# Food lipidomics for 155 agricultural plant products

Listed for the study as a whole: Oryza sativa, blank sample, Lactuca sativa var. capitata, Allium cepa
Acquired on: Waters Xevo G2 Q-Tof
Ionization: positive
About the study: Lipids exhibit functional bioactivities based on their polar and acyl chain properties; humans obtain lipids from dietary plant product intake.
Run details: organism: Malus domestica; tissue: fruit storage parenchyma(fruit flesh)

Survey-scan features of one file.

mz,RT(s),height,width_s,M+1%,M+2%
209.082,445,2.4e2,5,-,-
921.298,445,6.9e2,4,-,-
427.378,445,6.0e2,7,-,-
149.019,445,4.6e2,2,-,-
171.150,445,4.4e2,1,-,-
1022.826,445,4.0e2,2,-,-
710.483,445,3.5e2,2,-,-
714.502,445,3.1e2,4,-,-
137.108,445,3.0e2,3,-,-
279.157,446,3.1e2,5,-,-
111.092,446,3.0e2,4,-,-
936.789,447,6.6e2,4,-,-
151.122,447,5.7e2,6,-,-
740.684,447,2.8e2,6,-,-
688.486,447,2.3e2,5,-,-
906.761,447,6.9e2,5,-,-
536.439,447,5.2e2,3,-,-
139.123,447,3.9e2,4,-,-
1009.816,448,6.7e2,3,-,-
966.759,448,2.5e2,4,-,-
962.768,448,6.8e2,3,84,-
167.036,448,4.5e2,4,-,-
142.123,448,3.5e2,6,-,-
935.748,449,7.4e2,1,-,-
688.473,449,2.4e2,4,-,-
155.117,449,2.8e2,4,-,-
237.111,449,2.6e2,4,-,-
964.781,449,2.2e2,3,-,-
1023.863,449,2.1e2,5,-,-
895.767,449,3.7e2,1,-,-
207.154,449,3.7e2,2,-,-
147.934,450,5.9e2,4,-,-
125.106,450,5.7e2,1,-,-
947.767,450,4.5e2,1,-,-
880.780,450,2.7e2,4,-,-
965.770,450,2.0e2,4,-,-
537.442,450,4.4e2,5,-,-
854.711,450,3.8e2,5,72,-
142.128,450,2.6e2,2,-,-
740.669,450,2.7e2,5,-,-
854.740,450,2.4e2,3,-,-
706.663,450,2.1e2,2,-,-
128.109,451,6.6e2,2,-,-
758.564,451,5.7e2,2,-,-
190.959,451,7.6e2,5,-,-
688.480,451,4.9e2,1,30,-
933.795,451,4.6e2,2,-,-
880.762,451,3.6e2,4,-,-
198.158,451,3.0e2,2,-,-
338.342,451,3.0e2,4,-,-
155.120,451,2.5e2,2,-,-
855.733,451,2.4e2,2,-,-
392.281,451,3.8e2,2,-,-
158.156,451,2.5e2,2,-,-
279.153,451,2.3e2,2,-,-
183.150,452,5.6e2,3,-,-
171.150,452,4.7e2,3,-,-
209.081,452,3.2e2,3,-,-
537.432,452,3.2e2,4,-,-
705.622,452,4.3e2,2,-,-
893.758,452,3.5e2,2,-,-
693.432,452,4.7e2,3,-,-
842.667,452,3.9e2,2,-,-
947.746,452,3.9e2,4,70,-
129.102,452,3.7e2,2,-,-
125.109,452,3.0e2,6,-,-
156.141,452,2.2e2,5,-,-
704.625,452,5.1e2,4,-,-
921.754,452,4.6e2,1,-,-
916.824,452,3.2e2,2,-,-
843.728,452,3.1e2,4,-,-
199.166,452,2.5e2,3,-,-
128.106,453,4.6e2,5,-,-
450.355,453,3.5e2,2,-,-
768.704,453,3.0e2,2,-,-
706.635,453,3.0e2,3,-,-
854.732,453,2.3e2,3,-,-
796.724,453,2.1e2,2,-,-
843.751,453,2.6e2,2,-,-
795.517,453,2.4e2,2,-,-
279.159,453,3.1e2,6,-,-
139.121,453,2.1e2,4,-,-
880.718,454,6.0e2,3,-,-
338.340,454,3.8e2,4,-,-
409.380,454,2.7e2,2,-,-
965.759,454,2.4e2,3,-,-
151.128,454,4.1e2,2,-,-
758.575,455,4.1e2,5,-,-
207.163,455,3.4e2,4,-,-
760.584,455,2.0e2,2,-,-
155.118,455,3.0e2,2,-,-
188.966,455,2.3e2,2,-,-
787.608,455,2.2e2,2,-,-
671.618,455,3.1e2,1,-,-
114.091,455,3.0e2,7,-,-
631.592,455,3.7e2,2,-,-
754.691,456,6.6e2,7,-,-
937.734,456,3.3e2,2,-,-
613.566,456,4.2e2,2,-,-
688.504,456,3.0e2,3,-,-
